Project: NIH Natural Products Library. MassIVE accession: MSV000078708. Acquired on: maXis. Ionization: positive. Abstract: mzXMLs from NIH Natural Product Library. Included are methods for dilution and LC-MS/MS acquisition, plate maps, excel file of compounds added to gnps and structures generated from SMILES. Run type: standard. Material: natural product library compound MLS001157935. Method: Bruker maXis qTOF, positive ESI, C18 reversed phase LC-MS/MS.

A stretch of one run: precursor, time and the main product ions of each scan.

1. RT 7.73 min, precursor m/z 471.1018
productMz 116.0524 h 81
productMz 117.9933 h 15
productMz 128.1489 h 15
productMz 135.0058 h 19
productMz 167.1419 h 17
productMz 172.1147 h 100
productMz 173.1178 h 11
productMz 180.0443 h 6
productMz 200.8652 h 13
productMz 211.0618 h 17
productMz 227.9915 h 20
productMz 239.1235 h 14
productMz 266.0195 h 18
productMz 270.0306 h 20
productMz 281.0650 h 6
productMz 288.0362 h 16
productMz 313.8069 h 12
productMz 316.2791 h 20
productMz 383.2713 h 12
productMz 455.2211 h 2
productMz 468.8144 h 14
productMz 469.3188 h 14
productMz 469.3532 h 19
productMz 469.4007 h 17
productMz 471.0969 h 24

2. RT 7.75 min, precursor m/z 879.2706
productMz 116.0525 h 12
productMz 118.0517 h 3
productMz 128.1421 h 7
productMz 158.9661 h 2
productMz 172.1161 h 55
productMz 173.1180 h 5
productMz 174.1134 h 3
productMz 268.0273 h 2
productMz 286.0367 h 8
productMz 288.0305 h 4
productMz 471.1074 h 100
productMz 472.1082 h 26
productMz 473.1033 h 62
productMz 474.1074 h 19
productMz 475.1084 h 6
productMz 540.4072 h 2

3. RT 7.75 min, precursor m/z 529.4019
productMz 107.9700 h 14
productMz 115.0203 h 12
productMz 123.9405 h 10
productMz 125.8534 h 12
productMz 140.1437 h 23
productMz 143.0146 h 13
productMz 151.0817 h 15
productMz 158.9690 h 10
productMz 162.9358 h 12
productMz 179.0681 h 14
productMz 184.9512 h 7
productMz 189.0610 h 10
productMz 203.1083 h 11
productMz 207.0674 h 10
productMz 216.9870 h 7
productMz 247.1926 h 10
productMz 282.1471 h 8
productMz 297.2719 h 16
productMz 305.1579 h 14
productMz 342.2704 h 18
productMz 367.9620 h 11
productMz 372.1621 h 7
productMz 376.1892 h 6
productMz 381.2914 h 6
productMz 456.1238 h 12
productMz 459.2961 h 6
productMz 469.8923 h 9
productMz 471.4078 h 10
productMz 482.3954 h 8
productMz 484.7590 h 7
productMz 509.4163 h 14
productMz 526.2916 h 7
productMz 527.4017 h 11
productMz 527.4429 h 10
productMz 527.6166 h 10
productMz 529.4081 h 100

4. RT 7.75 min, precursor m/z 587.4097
productMz 129.9909 h 11
productMz 132.9898 h 18
productMz 184.8889 h 8
productMz 227.0668 h 12
productMz 236.9432 h 9
productMz 244.9758 h 10
productMz 263.2059 h 15
productMz 282.2841 h 6
productMz 292.3338 h 17
productMz 295.1553 h 12
productMz 309.3233 h 8
productMz 310.3078 h 16
productMz 311.2025 h 10
productMz 337.1530 h 9
productMz 349.1945 h 11
productMz 362.2271 h 10
productMz 382.1031 h 6
productMz 386.8331 h 8
productMz 391.1865 h 7
productMz 421.2390 h 9
productMz 457.8938 h 6
productMz 484.3253 h 8
productMz 485.1008 h 8
productMz 504.6612 h 7
productMz 520.2772 h 8
productMz 536.7720 h 9
productMz 539.4267 h 6
productMz 543.3933 h 11
productMz 545.3738 h 7
productMz 570.7144 h 9
productMz 582.6440 h 5
productMz 584.3662 h 12
productMz 584.9042 h 14
productMz 585.3712 h 16
productMz 585.4675 h 13
productMz 587.4111 h 100

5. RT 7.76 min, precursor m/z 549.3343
productMz 109.1021 h 34
productMz 121.0620 h 47
productMz 126.0947 h 30
productMz 129.9841 h 34
productMz 133.0636 h 62
productMz 151.0739 h 39
productMz 161.0608 h 55
productMz 165.0948 h 30
productMz 175.0427 h 30
productMz 179.0721 h 54
productMz 180.0736 h 31
productMz 189.0507 h 54
productMz 189.8225 h 34
productMz 190.0694 h 31
productMz 207.0710 h 36
productMz 208.0681 h 73
productMz 225.0739 h 38
productMz 226.0811 h 47
productMz 239.8873 h 31
productMz 251.0376 h 29
productMz 283.8178 h 32
productMz 295.2575 h 41
productMz 296.3358 h 40
productMz 298.3508 h 100
productMz 300.3649 h 36
productMz 329.2403 h 30
productMz 377.1937 h 33
productMz 477.6772 h 35
productMz 481.2552 h 35
productMz 489.3145 h 93
productMz 490.3167 h 33
productMz 545.9736 h 34
productMz 546.3829 h 33
productMz 547.3442 h 40
productMz 547.4488 h 33
productMz 549.3384 h 64

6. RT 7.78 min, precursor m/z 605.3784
productMz 173.1281 h 21
productMz 179.0014 h 13
productMz 181.9989 h 13
productMz 196.9771 h 19
productMz 202.9634 h 11
productMz 226.9436 h 14
productMz 235.0564 h 11
productMz 253.0596 h 17
productMz 254.8263 h 8
productMz 269.8569 h 14
productMz 281.0646 h 14
productMz 291.9831 h 8
productMz 308.1270 h 22
productMz 319.2589 h 13
productMz 355.0652 h 18
productMz 369.1614 h 13
productMz 377.2241 h 12
productMz 379.2524 h 17
productMz 420.2175 h 15
productMz 423.3695 h 17
productMz 516.3662 h 9
productMz 537.3418 h 16
productMz 537.3923 h 100
productMz 537.5972 h 18
productMz 538.2526 h 9
productMz 538.3980 h 56
productMz 539.4058 h 25
productMz 539.4413 h 16
productMz 541.6519 h 14
productMz 545.3592 h 15
productMz 589.8961 h 10
productMz 599.6720 h 9
productMz 602.4682 h 13
productMz 602.5462 h 12
productMz 603.4089 h 30
productMz 605.3774 h 24

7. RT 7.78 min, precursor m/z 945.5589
productMz 107.9409 h 10
productMz 107.9657 h 11
productMz 116.0543 h 10
productMz 158.9617 h 17
productMz 159.9792 h 9
productMz 172.1135 h 9
productMz 204.0907 h 11
productMz 226.9505 h 18
productMz 227.0785 h 17
productMz 228.0875 h 10
productMz 243.9393 h 10
productMz 245.0939 h 9
productMz 264.9230 h 8
productMz 266.8931 h 8
productMz 294.9392 h 10
productMz 300.7959 h 8
productMz 301.1447 h 10
productMz 333.1010 h 10
productMz 335.1383 h 14
productMz 351.7763 h 9
productMz 372.1502 h 8
productMz 431.1711 h 22
productMz 431.3020 h 10
productMz 433.1610 h 14
productMz 445.2602 h 13
productMz 487.8484 h 10
productMz 537.3940 h 100
productMz 537.6895 h 10
productMz 538.3950 h 45
productMz 539.3892 h 14
productMz 544.6159 h 9
productMz 607.3484 h 14
productMz 683.3806 h 9
productMz 701.4751 h 9
productMz 832.6127 h 17
productMz 943.7285 h 24

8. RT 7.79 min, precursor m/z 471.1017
productMz 102.0335 h 5
productMz 109.1374 h 8
productMz 116.0540 h 74
productMz 117.0565 h 8
productMz 128.1208 h 6
productMz 128.1411 h 7
productMz 147.1130 h 7
productMz 156.9801 h 7
productMz 172.1165 h 100
productMz 173.1162 h 7
productMz 182.1789 h 6
productMz 187.0928 h 6
productMz 190.0665 h 7
productMz 190.8686 h 7
productMz 195.9923 h 7
productMz 204.0916 h 9
productMz 218.0204 h 6
productMz 232.0179 h 6
productMz 236.0309 h 6
productMz 242.9611 h 9
productMz 256.0001 h 6
productMz 267.1338 h 6
productMz 268.0223 h 7
productMz 268.0487 h 7
productMz 269.7262 h 9
productMz 284.0179 h 11
productMz 286.0380 h 5
productMz 302.0987 h 5
productMz 303.1964 h 6
productMz 403.2887 h 6
productMz 468.8354 h 6
productMz 469.3742 h 7
productMz 469.4174 h 7
productMz 471.1021 h 8

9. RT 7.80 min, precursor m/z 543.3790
productMz 158.9638 h 58
productMz 161.0282 h 54
productMz 161.9312 h 52
productMz 162.9357 h 75
productMz 164.9361 h 100
productMz 167.0723 h 76
productMz 178.9934 h 59
productMz 182.9399 h 52
productMz 183.0688 h 51
productMz 184.0534 h 51
productMz 194.9238 h 54
productMz 199.1508 h 82
productMz 215.1203 h 51
productMz 247.0390 h 55
productMz 253.2655 h 54
productMz 255.1028 h 46
productMz 258.1285 h 52
productMz 291.8845 h 44
productMz 311.1530 h 48
productMz 317.2351 h 45
productMz 318.0794 h 45
productMz 324.0171 h 51
productMz 329.2545 h 70
productMz 331.1061 h 54
productMz 336.1265 h 59
productMz 356.4092 h 63
productMz 369.2838 h 48
productMz 378.0751 h 58
productMz 418.2049 h 52
productMz 420.2221 h 51
productMz 432.2450 h 77
productMz 433.2304 h 46
productMz 504.6652 h 69
productMz 534.1003 h 59
productMz 540.3967 h 87
productMz 540.8648 h 51

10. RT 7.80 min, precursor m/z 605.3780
productMz 116.9900 h 22
productMz 129.9794 h 5
productMz 172.1030 h 11
productMz 180.9961 h 19
productMz 222.8545 h 13
productMz 246.9702 h 11
productMz 284.2804 h 17
productMz 303.1443 h 16
productMz 319.2697 h 12
productMz 337.8328 h 17
productMz 337.9499 h 10
productMz 346.1992 h 16
productMz 449.1831 h 13
productMz 468.1892 h 10
productMz 506.3190 h 15
productMz 517.3618 h 15
productMz 532.9786 h 9
productMz 537.1820 h 14
productMz 537.3952 h 73
productMz 538.3955 h 100
productMz 538.9271 h 13
productMz 539.3874 h 28
productMz 540.3882 h 22
productMz 541.0917 h 6
productMz 541.3510 h 8
productMz 542.3099 h 9
productMz 542.5139 h 9
productMz 543.1214 h 4
productMz 573.4034 h 11
productMz 591.8314 h 17
productMz 602.4614 h 28
productMz 603.4067 h 29
productMz 603.4468 h 21
productMz 603.5421 h 11
productMz 603.6216 h 13

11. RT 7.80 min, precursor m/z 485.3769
productMz 145.9589 h 21
productMz 154.0291 h 2
productMz 178.8976 h 22
productMz 216.0994 h 19
productMz 231.0034 h 20
productMz 250.1961 h 14
productMz 275.9098 h 2
productMz 279.1592 h 22
productMz 282.8158 h 15
productMz 345.1556 h 7
productMz 427.1867 h 19
productMz 447.9438 h 25
productMz 452.1661 h 15
productMz 456.3275 h 20
productMz 483.2372 h 14
productMz 483.2829 h 15
productMz 483.3179 h 11
productMz 483.3879 h 21
productMz 483.7337 h 9
productMz 483.7950 h 22
productMz 485.3839 h 100

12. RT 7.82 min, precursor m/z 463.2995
productMz 107.9638 h 26
productMz 108.0383 h 19
productMz 157.0476 h 21
productMz 158.0094 h 25
productMz 172.1058 h 10
productMz 181.0525 h 34
productMz 183.0559 h 30
productMz 187.0848 h 18
productMz 190.9623 h 24
productMz 195.0963 h 39
productMz 218.9941 h 19
productMz 240.1525 h 26
productMz 267.1308 h 15
productMz 270.9832 h 26
productMz 300.2201 h 19
productMz 301.9468 h 31
productMz 313.0168 h 34
productMz 318.9784 h 26
productMz 331.1101 h 29
productMz 351.1732 h 100
productMz 380.1332 h 23
productMz 386.9819 h 29
productMz 407.2478 h 10
productMz 460.3215 h 28
productMz 461.1998 h 17
productMz 463.3055 h 76

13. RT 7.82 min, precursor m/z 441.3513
productMz 108.0486 h 6
productMz 109.0606 h 23
productMz 111.0420 h 39
productMz 115.9740 h 33
productMz 152.9492 h 22
productMz 154.0589 h 25
productMz 157.0526 h 31
productMz 177.1477 h 36
productMz 181.0501 h 32
productMz 205.0702 h 31
productMz 225.0439 h 19
productMz 253.1201 h 23
productMz 280.1281 h 23
productMz 294.2870 h 39
productMz 309.1519 h 31
productMz 332.1794 h 25
productMz 357.7296 h 19
productMz 373.1458 h 15
productMz 438.1663 h 13
productMz 439.2335 h 27
productMz 439.5130 h 27
productMz 441.3487 h 100

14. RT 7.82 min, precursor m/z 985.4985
productMz 104.9982 h 7
productMz 107.9886 h 8
productMz 116.0520 h 10
productMz 117.0504 h 9
productMz 128.1427 h 9
productMz 131.8652 h 7
productMz 171.9231 h 9
productMz 172.0455 h 9
productMz 172.1161 h 65
productMz 172.1711 h 6
productMz 173.1198 h 11
productMz 191.0861 h 7
productMz 195.0045 h 7
productMz 265.9675 h 10
productMz 286.0373 h 11
productMz 322.2536 h 6
productMz 329.2259 h 8
productMz 336.2217 h 7
productMz 391.1669 h 8
productMz 398.0661 h 7
productMz 420.3163 h 7
productMz 461.1407 h 6
productMz 461.5382 h 9
productMz 462.4837 h 7
productMz 470.2548 h 9
productMz 471.0257 h 7
productMz 471.1031 h 100
productMz 472.1109 h 42
productMz 472.3504 h 6
productMz 473.1017 h 73
productMz 474.1045 h 19
productMz 475.0893 h 7
productMz 537.3974 h 10
productMz 537.4409 h 7
productMz 538.4183 h 6
productMz 540.4026 h 10

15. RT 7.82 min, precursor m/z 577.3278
productMz 106.0122 h 31
productMz 150.9790 h 24
productMz 161.1522 h 21
productMz 168.9357 h 49
productMz 173.0681 h 22
productMz 185.8943 h 35
productMz 186.9422 h 22
productMz 221.8012 h 37
productMz 222.9538 h 41
productMz 224.9403 h 31
productMz 225.9555 h 21
productMz 238.8958 h 31
productMz 240.2759 h 37
productMz 240.9609 h 100
productMz 241.9727 h 22
productMz 242.9566 h 68
productMz 282.2741 h 29
productMz 357.1840 h 24
productMz 370.0993 h 27
productMz 371.1569 h 25
productMz 371.2336 h 25
productMz 373.1804 h 25
productMz 393.2126 h 24
productMz 409.1498 h 24
productMz 409.3109 h 36
productMz 410.1773 h 33
productMz 411.1369 h 25
productMz 412.1425 h 27
productMz 447.2284 h 25
productMz 465.2529 h 30
productMz 487.3787 h 37
productMz 515.4310 h 37
productMz 543.3724 h 22
productMz 574.4321 h 28
productMz 575.3969 h 39
productMz 575.4278 h 51

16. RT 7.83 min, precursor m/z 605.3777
productMz 154.1256 h 13
productMz 160.0701 h 9
productMz 235.2158 h 10
productMz 240.9521 h 7
productMz 289.7668 h 8
productMz 295.2130 h 11
productMz 299.0555 h 9
productMz 340.8653 h 9
productMz 355.0769 h 8
productMz 364.1687 h 9
productMz 370.1912 h 7
productMz 371.1530 h 10
productMz 371.2105 h 8
productMz 385.1673 h 9
productMz 399.1708 h 9
productMz 431.3810 h 10
productMz 473.0168 h 8
productMz 517.3759 h 7
productMz 519.2700 h 9
productMz 534.4597 h 8
productMz 537.3925 h 100
productMz 537.5989 h 10
productMz 538.1655 h 8
productMz 538.3901 h 14
productMz 538.6320 h 7
productMz 539.3482 h 13
productMz 539.3971 h 30
productMz 540.3887 h 19
productMz 540.4257 h 9
productMz 541.4534 h 9
productMz 544.4400 h 12
productMz 556.1449 h 8
productMz 559.3270 h 8
productMz 601.5848 h 11
productMz 602.4688 h 10
productMz 603.3980 h 47

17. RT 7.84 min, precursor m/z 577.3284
productMz 104.9369 h 11
productMz 124.9373 h 13
productMz 133.0815 h 15
productMz 143.0139 h 15
productMz 147.0671 h 14
productMz 168.9374 h 29
productMz 170.9365 h 13
productMz 178.9322 h 13
productMz 184.9239 h 13
productMz 186.9513 h 15
productMz 186.9703 h 15
productMz 188.9404 h 12
productMz 196.9352 h 11
productMz 222.9460 h 15
productMz 235.0809 h 10
productMz 240.8499 h 10
productMz 240.9585 h 100
productMz 241.9599 h 10
productMz 241.9796 h 14
productMz 242.9644 h 31
productMz 243.1162 h 14
productMz 244.9662 h 14
productMz 296.3355 h 11
productMz 353.1328 h 11
productMz 371.1598 h 13
productMz 389.1537 h 16
productMz 392.2813 h 11
productMz 409.0931 h 10
productMz 409.1514 h 31
productMz 410.1618 h 12
productMz 411.1505 h 18
productMz 558.3573 h 11
productMz 574.4235 h 12
productMz 575.3497 h 10
productMz 575.4271 h 11
productMz 577.3364 h 25

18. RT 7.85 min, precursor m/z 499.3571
productMz 150.9862 h 15
productMz 158.9563 h 38
productMz 159.9592 h 16
productMz 164.0784 h 20
productMz 179.0706 h 13
productMz 184.8888 h 17
productMz 207.9790 h 23
productMz 207.9991 h 7
productMz 215.1087 h 21
productMz 220.2121 h 12
productMz 236.1135 h 2
productMz 245.1594 h 29
productMz 356.0937 h 11
productMz 398.2127 h 15
productMz 414.2953 h 24
productMz 428.7926 h 14
productMz 441.2167 h 16
productMz 447.4301 h 6
productMz 459.3350 h 14
productMz 461.3284 h 13
productMz 470.6516 h 12
productMz 496.5827 h 11
productMz 497.3236 h 12
productMz 499.3536 h 100

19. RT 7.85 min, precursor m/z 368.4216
productMz 136.0761 h 23
productMz 142.9163 h 3
productMz 178.7964 h 25
productMz 219.2503 h 33
productMz 240.9488 h 17
productMz 250.9744 h 18
productMz 282.2705 h 15
productMz 285.0092 h 9
productMz 293.7851 h 27
productMz 295.6849 h 13
productMz 324.3325 h 6
productMz 349.8044 h 16
productMz 351.1719 h 20
productMz 354.3194 h 21
productMz 368.4239 h 100

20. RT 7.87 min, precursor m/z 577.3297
productMz 118.0299 h 40
productMz 128.9377 h 38
productMz 168.9362 h 95
productMz 180.1001 h 37
productMz 188.9513 h 31
productMz 212.1356 h 36
productMz 222.9525 h 22
productMz 224.9487 h 30
productMz 226.2186 h 25
productMz 240.9580 h 100
productMz 242.9583 h 71
productMz 254.2420 h 27
productMz 261.1463 h 31
productMz 277.1907 h 32
productMz 282.0464 h 34
productMz 340.2515 h 29
productMz 371.1564 h 27
productMz 389.2517 h 20
productMz 390.2301 h 50
productMz 394.2349 h 24
productMz 407.2995 h 23
productMz 409.1535 h 92
productMz 410.1363 h 37
productMz 411.1507 h 31
productMz 463.3010 h 22
productMz 465.2480 h 23
productMz 497.2968 h 26
productMz 513.4306 h 36
productMz 520.2767 h 28
productMz 561.6116 h 32
productMz 573.4129 h 28
productMz 574.4161 h 27
productMz 575.0917 h 27
productMz 575.3732 h 28
productMz 575.4062 h 48
productMz 577.3215 h 31

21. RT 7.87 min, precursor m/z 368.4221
productMz 95.0890 h 15
productMz 135.1189 h 16
productMz 145.0777 h 10
productMz 152.1992 h 10
productMz 236.9399 h 8
productMz 237.1421 h 6
productMz 250.9680 h 7
productMz 267.9965 h 16
productMz 320.1059 h 11
productMz 322.1317 h 7
productMz 325.3296 h 10
productMz 328.8897 h 10
productMz 363.7777 h 12
productMz 368.4203 h 100

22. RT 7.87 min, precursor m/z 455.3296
productMz 116.0529 h 24
productMz 138.0895 h 25
productMz 140.1177 h 21
productMz 161.1242 h 21
productMz 184.8802 h 27
productMz 210.0737 h 22
productMz 287.1771 h 26
productMz 311.1354 h 23
productMz 371.2561 h 23
productMz 377.7190 h 21
productMz 409.3869 h 30
productMz 416.0179 h 17
productMz 455.3333 h 100

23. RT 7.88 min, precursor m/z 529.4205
productMz 105.0058 h 47
productMz 106.0018 h 43
productMz 115.0197 h 49
productMz 137.0576 h 53
productMz 141.1420 h 28
productMz 143.0157 h 50
productMz 161.0295 h 100
productMz 161.1520 h 16
productMz 184.8968 h 61
productMz 226.9526 h 54
productMz 255.2162 h 53
productMz 261.0627 h 59
productMz 262.1927 h 53
productMz 319.1807 h 42
productMz 339.1840 h 61
productMz 342.2626 h 65
productMz 365.1113 h 23
productMz 380.2608 h 32
productMz 403.2087 h 49
productMz 418.2903 h 77
productMz 450.7916 h 42
productMz 482.3819 h 53
productMz 483.0815 h 27
productMz 483.3834 h 50
productMz 484.3753 h 50
productMz 515.3445 h 38
productMz 526.2682 h 49
productMz 527.3212 h 35
productMz 527.4011 h 35

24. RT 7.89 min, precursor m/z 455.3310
productMz 230.0092 h 25
productMz 393.7687 h 4
productMz 423.7668 h 28
productMz 446.5461 h 9
productMz 450.0818 h 13
productMz 452.7417 h 9
productMz 453.0933 h 23
productMz 455.3318 h 100

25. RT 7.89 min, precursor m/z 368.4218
productMz 103.1159 h 19
productMz 112.0404 h 18
productMz 139.1040 h 7
productMz 166.8022 h 14
productMz 211.8719 h 12
productMz 252.8760 h 17
productMz 255.0805 h 15
productMz 261.1270 h 14
productMz 284.2937 h 14
productMz 307.1146 h 12
productMz 324.3072 h 9
productMz 324.3897 h 12
productMz 338.1327 h 14
productMz 351.1866 h 26
productMz 366.2150 h 6
productMz 368.4246 h 100

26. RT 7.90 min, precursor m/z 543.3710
productMz 132.9597 h 24
productMz 140.1459 h 19
productMz 144.9291 h 22
productMz 153.8858 h 22
productMz 162.9329 h 17
productMz 164.9310 h 22
productMz 181.0476 h 25
productMz 182.9452 h 16
productMz 216.9812 h 18
productMz 218.9909 h 15
productMz 220.9822 h 19
productMz 239.1662 h 24
productMz 248.0159 h 24
productMz 252.8697 h 20
productMz 261.8801 h 16
productMz 263.0377 h 15
productMz 264.0490 h 15
productMz 275.0805 h 29
productMz 290.0782 h 19
productMz 329.1209 h 21
productMz 330.1194 h 21
productMz 331.0807 h 16
productMz 331.1187 h 19
productMz 334.1152 h 17
productMz 342.2700 h 20
productMz 357.3603 h 18
productMz 403.1527 h 20
productMz 481.1804 h 19
productMz 506.6163 h 18
productMz 513.3486 h 19
productMz 514.3419 h 18
productMz 537.5001 h 25
productMz 540.3463 h 17
productMz 540.4131 h 100
productMz 540.8704 h 19
productMz 541.3415 h 18

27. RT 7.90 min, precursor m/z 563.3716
productMz 155.0732 h 38
productMz 158.9663 h 52
productMz 179.0706 h 43
productMz 189.1319 h 36
productMz 226.9556 h 52
productMz 252.8760 h 72
productMz 260.1790 h 44
productMz 284.8141 h 15
productMz 302.2993 h 24
productMz 308.9170 h 39
productMz 331.1966 h 40
productMz 337.2110 h 51
productMz 338.2278 h 18
productMz 357.1422 h 31
productMz 361.0911 h 31
productMz 422.9395 h 19
productMz 424.9065 h 51
productMz 427.1825 h 43
productMz 429.2912 h 34
productMz 448.2385 h 39
productMz 458.2979 h 21
productMz 500.4041 h 46
productMz 505.3448 h 26
productMz 518.1450 h 73
productMz 559.6417 h 48
productMz 560.1927 h 38
productMz 560.3777 h 94
productMz 560.4283 h 27
productMz 561.1636 h 11
productMz 561.3510 h 43
productMz 561.4019 h 100
productMz 561.5314 h 26
productMz 561.7955 h 56

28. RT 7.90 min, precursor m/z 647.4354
productMz 105.0653 h 30
productMz 131.0891 h 28
productMz 137.0134 h 26
productMz 143.0090 h 35
productMz 159.0767 h 31
productMz 176.1396 h 40
productMz 188.1560 h 42
productMz 216.1022 h 26
productMz 223.0951 h 31
productMz 229.1165 h 33
productMz 234.1497 h 29
productMz 247.1559 h 28
productMz 284.1696 h 28
productMz 297.1445 h 30
productMz 320.1536 h 31
productMz 348.2277 h 28
productMz 363.1553 h 28
productMz 412.1419 h 29
productMz 425.2061 h 34
productMz 451.9966 h 39
productMz 472.2727 h 36
productMz 512.2946 h 29
productMz 537.3845 h 60
productMz 539.4122 h 28
productMz 577.3376 h 27
productMz 578.3533 h 27
productMz 585.3945 h 34
productMz 586.4054 h 33
productMz 589.3499 h 27
productMz 609.4348 h 28
productMz 634.4951 h 32
productMz 644.3896 h 49
productMz 644.4064 h 47
productMz 645.4107 h 35
productMz 645.5065 h 44
productMz 647.4286 h 100

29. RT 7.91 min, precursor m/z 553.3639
productMz 95.0114 h 44
productMz 107.9658 h 45
productMz 129.9885 h 50
productMz 137.0592 h 41
productMz 151.9832 h 36
productMz 154.9716 h 46
productMz 158.1143 h 39
productMz 182.8915 h 37
productMz 200.8650 h 42
productMz 209.0769 h 31
productMz 216.9253 h 28
productMz 217.1071 h 27
productMz 268.3029 h 26
productMz 283.0502 h 28
productMz 283.2679 h 28
productMz 298.3482 h 71
productMz 313.1715 h 44
productMz 437.8868 h 37
productMz 453.3011 h 35
productMz 471.3642 h 29
productMz 472.3780 h 79
productMz 473.3670 h 27
productMz 519.3284 h 28
productMz 550.5215 h 30
productMz 550.6294 h 100
productMz 550.7597 h 26
productMz 550.8998 h 34
productMz 551.0587 h 41
productMz 551.3480 h 59
productMz 551.3823 h 79
productMz 551.4652 h 34
productMz 551.6383 h 74

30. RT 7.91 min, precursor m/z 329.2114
productMz 111.9246 h 43
productMz 116.9297 h 35
productMz 118.9333 h 45
productMz 134.9478 h 41
productMz 144.9388 h 81
productMz 155.0187 h 29
productMz 162.9423 h 71
productMz 164.9433 h 32
productMz 166.9359 h 43
productMz 174.9951 h 28
productMz 180.9469 h 79
productMz 186.9839 h 37
productMz 188.9924 h 28
productMz 190.9043 h 28
productMz 190.9456 h 32
productMz 193.2213 h 29
productMz 194.9293 h 41
productMz 195.0433 h 27
productMz 201.0117 h 32
productMz 202.9606 h 37
productMz 210.0507 h 40
productMz 210.9806 h 32
productMz 216.9818 h 32
productMz 218.9733 h 32
productMz 220.9806 h 100
productMz 222.9864 h 70
productMz 226.9736 h 28
productMz 234.9497 h 26
productMz 240.2726 h 24
productMz 245.0223 h 28
productMz 259.0311 h 32
productMz 273.0542 h 27
productMz 273.1398 h 32
productMz 287.0625 h 41
productMz 298.0923 h 39
productMz 327.3644 h 44
